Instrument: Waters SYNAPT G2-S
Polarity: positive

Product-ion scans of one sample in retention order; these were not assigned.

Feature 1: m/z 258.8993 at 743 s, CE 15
mass/charge,Int.
180.1190,100
133.0908,95
217.1535,92
244.1358,85
200.1431,72
171.0901,67
179.1199,62
213.0887,59
145.1005,54
203.1053,54

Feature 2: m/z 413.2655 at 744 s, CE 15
mass/charge,Int.
371.1640,100
357.1474,65
269.1703,57
297.2428,53
124.9249,47
208.0903,47
289.0356,42
358.1290,40
170.0750,38
372.2007,38

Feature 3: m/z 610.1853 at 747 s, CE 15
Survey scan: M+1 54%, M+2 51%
mass/charge,Int.
355.0701,100
266.9983,76
281.0522,63
221.0848,59
356.0730,31
400.9846,25
357.0601,23
402.9877,19
281.0453,18
147.0676,17

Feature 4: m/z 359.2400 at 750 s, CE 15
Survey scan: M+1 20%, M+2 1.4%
mass/charge,Int.
359.2403,100
290.2608,7
301.1273,7
269.1363,7
271.9995,6
333.3352,6
184.8878,5
169.9684,5
320.8713,5
286.0887,5

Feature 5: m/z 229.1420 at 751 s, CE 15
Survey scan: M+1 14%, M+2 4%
mass/charge,Int.
174.1302,100
148.0878,99
130.0625,48
188.0785,42
126.9348,41
229.1436,40
204.1187,39
106.0287,36
128.0629,36
189.1136,36

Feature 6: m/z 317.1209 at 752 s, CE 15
mass/charge,Int.
317.1200,100
218.8344,30
200.1094,24
193.0534,23
245.9032,23
170.0967,20
262.8146,20
234.1022,17
156.0406,16
184.0804,16

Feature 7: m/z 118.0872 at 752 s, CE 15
mass/charge,Int.
107.0718,100

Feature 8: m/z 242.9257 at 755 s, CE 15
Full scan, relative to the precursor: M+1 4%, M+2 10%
mass/charge,Int.
163.1041,100
204.1713,72
186.1247,65
196.1379,63
156.0410,54
177.8100,54
131.0639,52
169.0191,46
149.0928,43
201.1192,43

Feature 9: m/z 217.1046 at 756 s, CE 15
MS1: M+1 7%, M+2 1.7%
mass/charge,Int.
130.0650,100
121.1035,97
192.9986,93
160.1103,90
136.0189,87
136.0877,87
175.1013,83
143.1739,77
148.0946,77
133.1003,67

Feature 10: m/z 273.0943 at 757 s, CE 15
mass/charge,Int.
249.1953,100
175.0868,82
170.9214,81
183.0717,74
232.0848,67
105.0712,65
233.1008,61
156.0930,54
180.9571,49
217.1499,49

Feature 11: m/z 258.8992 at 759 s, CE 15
mass/charge,Int.
108.0378,100
185.0841,94
145.9865,91
148.0897,91
184.0859,89
134.0760,88
144.0537,85
245.1442,71
173.1067,70
135.0698,63

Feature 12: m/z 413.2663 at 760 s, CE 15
mass/charge,Int.
172.0735,100
269.2455,94
358.9463,94
246.1140,92
216.8378,89
245.0797,89
181.0712,81
221.0818,81
329.7959,75
343.2139,72

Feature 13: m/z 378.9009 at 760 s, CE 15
mass/charge,Int.
158.9633,100
246.0176,89
170.0960,76
161.1199,70
164.8728,68
368.4459,68
281.1659,65
173.0788,62
232.1807,62
335.0498,62

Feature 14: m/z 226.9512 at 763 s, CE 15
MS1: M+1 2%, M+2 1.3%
mass/charge,Int.
134.0944,100
200.0966,82
213.1173,77
148.0865,75
161.1084,60
186.1144,60
214.1076,55
186.0665,53
131.0739,46
118.0653,44

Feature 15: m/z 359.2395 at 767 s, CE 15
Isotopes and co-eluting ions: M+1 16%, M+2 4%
mass/charge,Int.
359.2369,100
317.2075,8
319.1372,8
112.0962,7
124.1129,7
290.1307,6
309.7673,6
338.3667,6
171.0672,6
260.1360,6

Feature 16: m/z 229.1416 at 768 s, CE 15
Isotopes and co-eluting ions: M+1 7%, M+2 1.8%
mass/charge,Int.
151.1000,100
121.0783,91
197.0453,75
170.0961,71
105.0555,62
187.1222,60
142.0548,58
167.0777,58
172.0892,52
218.1394,50

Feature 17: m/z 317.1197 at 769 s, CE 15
mass/charge,Int.
317.1201,100
179.9642,65
231.0921,54
159.0828,49
123.9423,42
182.0991,40
184.8881,40
179.1535,33
313.1279,33
121.9127,26

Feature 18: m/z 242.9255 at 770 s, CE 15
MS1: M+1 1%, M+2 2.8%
mass/charge,Int.
164.1190,100
187.0875,96
159.0561,85
115.0545,81
199.1101,71
202.1433,65
228.1526,62
103.0557,56
120.1332,52
214.1526,48

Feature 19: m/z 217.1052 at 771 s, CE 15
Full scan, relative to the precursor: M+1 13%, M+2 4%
mass/charge,Int.
148.0881,100
135.0926,69
175.9927,61
177.1518,61
160.0868,51
110.0760,47
175.0939,45
203.0844,45
119.0857,45
145.0865,41

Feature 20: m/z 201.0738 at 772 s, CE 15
mass/charge,Int.
144.0847,100
130.0641,60
131.0740,56
120.0691,55
173.1085,55
187.1099,52
121.0374,47
161.1317,47
161.1088,39
115.0540,37

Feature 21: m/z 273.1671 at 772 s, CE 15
mass/charge,Int.
273.1653,100
107.0621,31
204.0908,27
160.0758,26
173.1143,25
184.8076,24
184.0490,23
135.1002,22
231.1422,21
180.0844,21

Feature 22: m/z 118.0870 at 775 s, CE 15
mass/charge,Int.
118.0896,100

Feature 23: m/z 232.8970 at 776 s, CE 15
mass/charge,Int.
159.1053,100
122.0760,85
175.1128,63
144.0824,62
219.9791,52
201.0416,50
150.0898,48
117.9554,38
120.0808,37
146.0970,33

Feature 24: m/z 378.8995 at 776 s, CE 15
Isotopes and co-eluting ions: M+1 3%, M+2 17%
mass/charge,Int.
334.1398,100
321.2082,72
174.8925,66
213.0157,60
266.1380,55
309.1631,55
311.1242,53
277.8597,45
255.1255,43
241.1592,38

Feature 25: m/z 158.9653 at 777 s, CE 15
mass/charge,Int.
156.0831,100
135.0924,83
116.0513,78
117.0580,65

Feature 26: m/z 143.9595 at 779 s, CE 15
mass/charge,Int.
103.9551,100
129.0625,27
103.0557,27
115.0563,18

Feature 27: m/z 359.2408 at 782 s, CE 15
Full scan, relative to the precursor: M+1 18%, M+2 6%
mass/charge,Int.
359.2400,100
314.1136,13
270.2338,8
320.2741,8
350.3116,7
350.0948,6
345.2983,6
188.0827,4
217.1378,4
307.7065,4

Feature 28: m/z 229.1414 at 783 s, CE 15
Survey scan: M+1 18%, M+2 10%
mass/charge,Int.
148.0886,100
144.0823,50
229.1405,46
163.1263,43
132.0616,40
189.1166,38
100.9568,29
204.1258,29
174.0771,28
150.9301,27

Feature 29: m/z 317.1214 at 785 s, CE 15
mass/charge,Int.
317.1245,100
317.1179,89
170.0705,32
235.1305,31
269.1306,30
248.1652,29
253.0678,22
300.1853,22
265.1160,21
167.0717,20

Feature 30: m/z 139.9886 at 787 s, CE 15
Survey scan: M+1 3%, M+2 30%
mass/charge,Int.
113.5542,100
100.9552,57

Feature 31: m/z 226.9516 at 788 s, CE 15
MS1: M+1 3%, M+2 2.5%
mass/charge,Int.
213.1128,100
213.0999,79
148.0869,70
156.0402,68
133.0733,57
149.0852,57
173.0856,53
189.1137,45
183.0972,42
202.1377,40

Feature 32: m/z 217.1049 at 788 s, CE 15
mass/charge,Int.
176.0926,100
160.1069,88
217.1080,56
198.1608,51
144.0827,49
150.0267,44
204.0901,38
161.0789,37
204.0843,37
114.8849,32

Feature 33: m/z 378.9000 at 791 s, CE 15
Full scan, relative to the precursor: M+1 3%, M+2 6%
mass/charge,Int.
348.1510,100
255.1337,91
230.1412,89
360.6947,89
234.1483,83
354.4304,83
175.1156,80
106.0129,72
180.2075,72
300.0602,67

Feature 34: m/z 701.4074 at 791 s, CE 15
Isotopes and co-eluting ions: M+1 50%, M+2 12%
mass/charge,Int.
701.4112,100
226.9515,19
158.9635,15
362.9267,14
226.9461,7
158.9683,6
122.9258,6
362.9206,6
637.3074,5
258.8995,5

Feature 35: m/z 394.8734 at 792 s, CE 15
mass/charge,Int.
148.0870,100
122.9241,39
183.1131,28
107.0628,25
213.1173,24
357.1636,22
373.6983,22
122.9208,21
134.0983,21
254.1414,21

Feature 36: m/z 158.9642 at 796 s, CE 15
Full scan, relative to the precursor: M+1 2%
mass/charge,Int.
116.0553,100
122.0711,87
143.0718,85
146.0630,83
123.0783,75
117.9591,63
133.0759,63
116.0593,62

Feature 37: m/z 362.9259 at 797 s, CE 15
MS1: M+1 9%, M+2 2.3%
mass/charge,Int.
183.0056,100
339.1690,93
169.0732,82
327.0335,82
135.0570,79
320.1459,75
170.1652,71
323.1129,71
107.0632,70
254.1434,68

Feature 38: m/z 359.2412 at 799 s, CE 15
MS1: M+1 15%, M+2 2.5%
mass/charge,Int.
359.2407,100
156.0903,15
326.6689,9
313.7609,8
174.9716,7
156.0425,7
193.1049,6
304.1514,5
249.1129,5
184.0893,5

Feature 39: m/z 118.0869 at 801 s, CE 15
mass/charge,Int.
118.0894,100
103.0568,77

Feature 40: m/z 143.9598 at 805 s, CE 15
mass/charge,Int.
103.9565,100
131.0616,38
103.1082,36
100.9544,19

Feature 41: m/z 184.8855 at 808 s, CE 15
mass/charge,Int.
101.9520,100
146.0965,81
144.9887,48
183.1078,44
100.9588,43
104.9547,40
108.0778,40
126.9832,31

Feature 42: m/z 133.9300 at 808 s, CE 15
mass/charge,Int.
126.3839,100
132.0590,76

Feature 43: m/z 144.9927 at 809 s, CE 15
mass/charge,Int.
124.0399,100
103.9548,43

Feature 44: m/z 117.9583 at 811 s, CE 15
mass/charge,Int.
103.8806,100

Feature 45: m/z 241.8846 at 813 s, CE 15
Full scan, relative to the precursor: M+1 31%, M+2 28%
mass/charge,Int.
180.9294,100
185.0692,70
216.8282,67
162.9157,62
174.8555,62
197.0763,58
141.9177,52
158.9302,52
124.9029,49
163.9078,43

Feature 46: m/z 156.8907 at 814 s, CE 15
mass/charge,Int.
117.9601,100

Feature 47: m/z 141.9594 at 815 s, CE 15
mass/charge,Int.
133.2819,100
102.9538,93
101.9577,91
135.3922,86
129.4252,77
128.0629,68

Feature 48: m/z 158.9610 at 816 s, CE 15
mass/charge,Int.
113.9642,100
143.0691,96
109.9899,70

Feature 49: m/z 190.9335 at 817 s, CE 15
mass/charge,Int.
150.1071,100
122.0614,99
105.9623,92
151.9785,88
112.9674,79
135.0443,79
158.0833,79

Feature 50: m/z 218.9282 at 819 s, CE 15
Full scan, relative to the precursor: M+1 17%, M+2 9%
mass/charge,Int.
200.1253,100
136.9328,46
118.9208,29
152.8626,28
113.9090,25
194.9132,24
137.0071,23
143.0718,23
171.1501,19
216.0778,19

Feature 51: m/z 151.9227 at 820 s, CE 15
mass/charge,Int.
113.9634,100
126.9631,18
112.0206,15

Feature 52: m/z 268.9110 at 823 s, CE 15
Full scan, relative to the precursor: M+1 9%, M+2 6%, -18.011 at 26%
mass/charge,Int.
132.9063,100
192.9135,70
140.8713,65
192.8713,44
139.8641,43
156.8930,43
158.9266,42
212.0849,40
170.0712,38
171.9544,38

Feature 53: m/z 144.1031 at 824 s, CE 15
mass/charge,Int.
144.1040,100
102.9560,78
110.5914,56
112.8254,42

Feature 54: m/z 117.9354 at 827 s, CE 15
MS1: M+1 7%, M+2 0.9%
mass/charge,Int.
100.7508,100

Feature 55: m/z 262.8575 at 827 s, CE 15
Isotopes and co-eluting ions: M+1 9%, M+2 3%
mass/charge,Int.
151.9241,100
133.9118,95
132.9042,64
159.9639,34
163.8996,15
156.8918,13
116.9112,12
148.9528,11
179.9174,10
141.9191,10

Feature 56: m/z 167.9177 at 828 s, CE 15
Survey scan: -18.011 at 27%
mass/charge,Int.
166.2170,100
110.0191,80
112.9565,77

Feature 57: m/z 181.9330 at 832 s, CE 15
mass/charge,Int.
139.1232,100
136.7745,86

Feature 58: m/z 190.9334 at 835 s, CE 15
mass/charge,Int.
138.0669,100
134.8971,31
136.0487,23
150.9165,23
132.9017,22
110.9705,18
132.9075,17
107.9080,16
131.9867,16

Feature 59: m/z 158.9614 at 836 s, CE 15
mass/charge,Int.
138.0403,100
128.0485,52

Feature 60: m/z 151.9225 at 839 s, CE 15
mass/charge,Int.
124.0763,100
